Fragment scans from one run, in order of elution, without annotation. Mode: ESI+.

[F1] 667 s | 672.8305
672.8368	100
670.6360	8
669.7250	7
639.7039	9
627.5086	8
613.7008	7
602.7134	11
587.7021	10
560.6758	8
559.6859	11
557.5385	10
557.4493	11
556.5250	13
521.6560	9
520.6666	8
472.5754	9
467.6743	9
421.3770	7
392.2698	10
388.4166	10
387.4337	8
375.4017	9
349.2863	11
348.0056	7
339.4143	9
297.2382	7
291.2296	7
281.3337	11
275.2678	10
216.9894	11
177.1648	8
175.2003	12
155.0802	9
138.1452	10
134.1184	14
124.1261	9

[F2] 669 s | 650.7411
633.7244	3
632.8011	3
632.7300	7
614.7120	3
368.4410	4
310.3494	4
292.3453	8
283.3242	6
282.3212	24
265.3127	16
264.3081	100
253.3074	4
252.3051	8

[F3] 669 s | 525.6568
525.6601	100
523.6729	18
522.6905	25
507.6010	11
506.6546	33
506.6006	23
492.6570	12
490.6007	15
472.5262	13
466.6675	11
454.3986	9
452.1597	9
432.0270	10
400.6617	11
358.8849	10
330.2958	9
286.3558	15
282.3400	12
272.3331	12
270.3157	14
268.2996	9
267.3301	9
266.3341	15
265.3076	13
261.1421	10
258.3196	11
253.3182	11
245.2606	13
230.1563	10
223.1682	13
217.2273	11
192.2174	9
174.1032	9
155.1670	10
142.1780	11
125.8933	11

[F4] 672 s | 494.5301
494.5276	100
492.5506	92
479.5411	26
476.5013	17
452.5058	16
451.2508	17
414.9830	23
412.2785	15
387.3919	15
367.2233	15
328.2658	17
313.2542	18
286.3296	21
279.2665	16
277.2075	22
272.2917	16
270.2814	16
269.3019	19
268.2987	19
265.2755	16
264.2792	19
256.2639	21
254.2933	30
254.1063	14
251.2153	16
244.2683	21
242.2453	18
221.0077	19
211.1728	16
210.1457	15
209.9844	17
191.0932	20
184.9795	20
165.0494	20
135.0061	20
95.0839	21

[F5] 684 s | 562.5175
562.5154	100
560.5660	14
560.5063	16
560.1107	7
559.5228	7
559.4123	12
548.5419	7
545.3621	9
520.5723	6
519.0742	8
517.4586	7
516.4869	7
516.3243	8
510.5598	6
510.5007	7
500.4144	7
358.1351	8
303.2840	7
284.2854	7
282.3162	10
275.2720	9
271.3156	7
264.2636	6
262.2575	7
231.1242	6
211.1270	7
205.0113	7
180.1535	9
166.0958	10
161.1227	11
142.1758	6
126.0865	7
125.0840	8
122.0766	10
110.1082	8
66.9329	6

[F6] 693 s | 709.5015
707.7437	13
707.6555	11
707.1674	11
688.3911	12
663.4337	13
643.5104	18
642.5167	30
641.6087	10
641.5026	100
607.3718	10
601.5696	11
575.4938	10
574.8597	13
564.6068	10
510.5718	18
495.5945	10
494.5661	10
480.5473	12
453.3689	10
427.4706	11
401.2700	10
353.3619	10
339.2799	10
329.3400	17
294.0976	15
283.2655	10
280.2607	12
278.1516	12
269.2466	11
264.2729	10
260.1721	10
255.2357	12
187.8591	11
177.1167	10
118.0854	14
94.0633	11

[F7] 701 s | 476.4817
476.4846	100
474.8358	6
474.4844	10
474.3941	11
474.3032	6
461.2171	6
448.4999	6
441.2628	11
433.3526	7
406.3121	7
389.3206	9
371.2964	8
343.2173	6
335.1562	8
333.4082	8
304.9033	10
275.1933	8
256.2986	21
252.1244	9
242.2830	6
235.1948	10
219.1772	10
214.1826	8
206.8943	7
199.2298	8
185.0937	8
166.0935	10
124.0814	8
122.0944	8
110.0688	8
97.1049	10

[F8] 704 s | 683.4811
681.6125	11
677.2880	13
673.3621	11
620.9152	11
617.4799	17
616.5037	49
615.4988	100
607.3922	16
553.3110	15
551.3489	17
529.5067	12
520.6022	12
497.2585	10
496.5866	11
481.5515	13
429.0902	12
400.8731	12
361.2005	11
339.2737	11
311.2917	14
310.2999	13
272.1958	13
270.3052	10
265.1825	14
264.9430	12
258.1186	12
252.2758	11
187.1520	12
163.0920	12
157.1012	12
155.8853	11
135.1105	12
124.0858	14
120.9702	18
119.0865	17
109.0991	14

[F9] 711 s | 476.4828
476.4840	100
474.4071	13
473.1437	6
471.5668	6
469.0752	7
451.8057	9
448.4529	8
443.4284	5
433.1953	7
432.3063	6
431.3108	14
430.3618	7
430.3041	6
429.3604	8
427.1966	7
417.0440	7
409.3710	10
408.0609	6
398.0683	5
352.2877	7
335.1453	7
319.9860	6
307.0556	9
282.2818	6
270.3150	9
268.3023	7
257.2602	8
256.2728	6
245.0479	8
242.2815	10
238.8303	8
175.1203	6
169.0604	10
124.0836	8
119.0908	7
107.0862	8

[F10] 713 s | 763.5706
763.5760	47
761.8503	15
761.6573	10
761.4026	9
760.6843	19
705.4857	9
688.6293	9
641.5080	13
634.6073	10
629.4202	9
615.5391	13
601.5251	9
508.2638	11
496.6702	9
495.5715	14
494.5670	44
490.4128	9
481.5742	10
388.2121	9
381.4545	8
335.2661	10
330.2152	10
295.0578	9
270.2110	11
263.2702	10
254.0633	9
219.0981	12
186.0771	10
185.1211	11
184.9728	14
184.0724	100
165.0963	10
141.1684	10
137.1330	12
121.9914	10
117.0973	9

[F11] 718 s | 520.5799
520.5750	100
518.6653	29
518.5784	44
518.5159	31
517.0742	35
506.5760	38
502.5068	73
493.4309	25
489.5002	25
342.2709	29
331.2587	32
329.2069	30
313.2617	25
306.2683	25
286.3199	29
285.0902	30
281.0469	29
280.2595	26
272.2888	48
268.3052	40
264.2655	60
256.2437	31
254.2874	33
252.2628	32
234.0343	25
229.0979	31
212.2404	26
211.1009	40
205.1934	26
153.1128	32
150.0683	32
140.1400	39
131.0834	27
125.1329	33
110.0936	36
109.0968	28

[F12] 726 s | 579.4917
579.4946	100
577.5545	10
577.5107	13
576.5358	13
545.5347	8
520.5947	14
516.4923	8
494.5497	13
492.5469	14
473.2304	8
464.5188	14
460.4877	10
408.4952	10
396.2312	8
389.2936	10
352.3854	8
324.2393	8
312.2787	8
311.2881	40
308.2488	10
298.3069	30
296.3536	9
296.3296	10
283.3123	16
282.3138	26
268.2968	11
255.2855	20
254.2850	54
223.0473	8
221.1927	8
170.1929	8
162.9916	10
157.1423	9
145.9155	8
131.0709	8
124.0914	8

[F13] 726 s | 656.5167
653.3852	7
636.5400	6
599.5801	6
593.8795	7
591.5265	6
590.5304	11
589.5939	6
589.5310	35
588.5271	100
588.3315	6
586.1927	7
581.5434	7
576.9412	7
561.4813	6
551.9371	6
510.5645	7
507.5238	5
495.5714	6
454.2896	8
409.2026	6
354.2461	6
333.2819	7
325.1813	5
313.1224	9
307.1261	5
286.2776	7
283.3223	7
281.0917	9
259.1393	8
209.1057	7
197.1517	6
160.1064	5
159.1119	6
132.0972	10
127.1502	8
107.9675	8

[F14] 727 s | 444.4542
444.4544	100
442.3704	4
442.3244	5
438.4333	4
417.7349	3
403.1694	3
401.3435	3
378.2195	3
375.2950	6
375.0986	5
365.0306	4
318.7222	8
312.3174	5
302.1475	6
301.2015	5
291.1073	4
287.8268	5
281.9755	5
275.1612	4
269.3397	6
254.2920	6
254.0892	5
252.1569	5
243.1328	7
232.7846	9
227.0251	6
204.1029	5
173.0809	3
172.1251	6
167.1107	7
136.0907	6
121.0917	5

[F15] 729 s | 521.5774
521.5737	100
519.2949	14
518.9688	13
515.8399	19
507.5398	16
506.6130	14
506.5465	29
505.5398	15
503.5931	16
458.6575	13
450.4866	18
409.3492	20
364.4174	14
348.3279	14
286.3395	16
286.3095	24
282.3177	33
270.3107	27
269.3018	17
268.3000	49
264.2703	18
257.2975	16
256.2614	40
242.2699	16
223.1582	13
222.0993	15
211.1554	15
184.9740	13
152.1253	21
151.1487	15
132.9880	15
130.1063	16
124.0898	23
121.1622	16
111.1219	14
87.9187	20

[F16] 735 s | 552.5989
552.5920	47
550.6246	25
550.5831	32
550.5400	22
536.5461	16
516.4986	19
510.5657	23
495.5567	20
494.5568	52
492.5439	31
492.5370	24
465.5233	19
464.5220	24
415.4120	18
401.2378	15
356.3424	17
284.2933	22
283.3090	15
282.3147	99
279.7521	14
273.0667	15
271.3113	23
270.3243	19
268.2947	16
264.2670	25
254.2828	100
231.1002	16
226.2483	15
220.7542	15
193.1078	15
190.1718	16
169.1511	17
164.1525	15
159.1186	14
155.0875	14
123.1139	14

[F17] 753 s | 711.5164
709.3880	8
709.3115	8
654.4577	8
653.6240	7
646.5587	6
645.5322	7
644.5945	7
644.5281	46
643.5300	100
643.3585	6
571.5963	7
571.4918	7
557.0340	6
555.5525	8
512.5781	5
511.5660	6
510.5578	9
508.4910	8
497.5729	6
494.5554	8
448.9536	6
431.3394	8
410.3969	8
370.1708	6
358.2633	8
337.1604	9
333.2047	7
330.2685	7
325.2161	7
282.8763	7
230.1343	5
226.2607	6
223.2390	5
155.1786	7
124.0857	7
93.0292	8

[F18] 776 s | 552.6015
552.6045	62
550.5543	45
550.4601	22
536.3417	16
535.5557	32
534.5616	22
533.5443	27
532.5435	56
520.5815	30
511.5602	23
511.4473	16
510.5578	33
502.5162	29
495.5735	18
482.5170	17
464.5218	27
419.1232	23
415.1568	17
296.3651	16
288.0810	16
285.1835	16
284.3185	23
283.3180	55
283.0893	18
282.3126	69
270.3244	16
270.2746	21
268.3174	22
255.2884	25
254.2802	100
245.2616	16
179.1779	18
177.1164	17
159.0399	18
145.1032	18
137.1322	16

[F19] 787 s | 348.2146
307.1382	4
286.1614	5
272.1408	5
258.2966	4
250.1484	4
248.1544	11
233.0771	4
232.1411	9
231.8285	4
231.1431	20
231.0634	7
230.9969	4
230.1394	100
230.0432	6
229.1697	5
228.9201	7
222.0817	5
207.9013	7
207.1482	6
207.1196	6
206.1387	7
205.1105	5
197.0885	7
196.2244	4
192.0672	9
191.0954	6
189.1062	6
177.1113	7
166.0918	5
165.1107	17
159.0401	6
155.0594	8
149.0926	11
148.1143	7
148.0863	47
136.1376	8

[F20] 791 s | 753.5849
753.5939	37
751.6664	11
710.3156	12
698.4919	12
697.4642	21
695.5149	22
694.5163	19
613.5251	11
573.7399	14
573.4896	17
571.5237	19
570.5206	21
568.5808	10
548.5302	11
524.2713	12
507.1859	12
439.9260	12
411.3586	11
395.2639	11
380.8430	10
365.1653	11
352.9097	18
277.2173	14
261.9222	11
235.0080	11
227.9465	10
226.9556	12
216.9660	11
216.9221	12
207.9872	14
206.1965	15
184.0727	100
164.0065	11
163.1574	15
148.0126	14
146.9811	22

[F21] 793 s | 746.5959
617.7379	8
606.5579	9
605.5539	14
603.5349	8
579.8177	5
577.5321	5
516.9157	5
510.3655	5
505.1965	6
495.5788	5
488.3966	5
466.8466	5
462.2966	4
413.2683	4
402.9484	5
360.2218	6
353.3023	5
341.3006	5
339.2802	5
333.9592	5
327.2369	6
285.0263	6
254.1604	6
239.9985	7
226.9516	5
210.1114	5
204.0855	5
185.1053	8
185.0796	8
184.0729	100
179.0399	4
164.0067	6
139.0689	6
133.0845	11
104.1038	5
70.8777	5

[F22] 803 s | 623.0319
623.0257	79
607.2409	32
599.1516	30
579.8474	32
576.6639	27
562.2584	31
559.0296	29
558.0228	35
555.8711	54
555.8195	32
554.8499	28
541.0187	38
540.0040	100
537.4443	34
530.8473	38
510.1777	29
496.0001	33
487.8397	30
457.9737	31
433.1453	28
431.8390	37
429.3147	37
421.4066	28
419.8778	44
415.9686	30
398.9767	39
380.8945	30
334.9485	30
310.8111	28
273.9447	30
268.9798	36
266.9233	40
245.9633	34
214.9277	34
168.0486	32
155.0474	34

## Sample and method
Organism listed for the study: Pseudomonas aeruginosa group
Instrument: maXis
Study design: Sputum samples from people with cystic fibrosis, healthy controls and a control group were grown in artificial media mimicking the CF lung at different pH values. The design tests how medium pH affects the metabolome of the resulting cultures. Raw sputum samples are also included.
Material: sputum culture in artificial CF medium
Health: cystic fibrosis
Setting: pH 5
Project: WinCF pH Experiments
Accession: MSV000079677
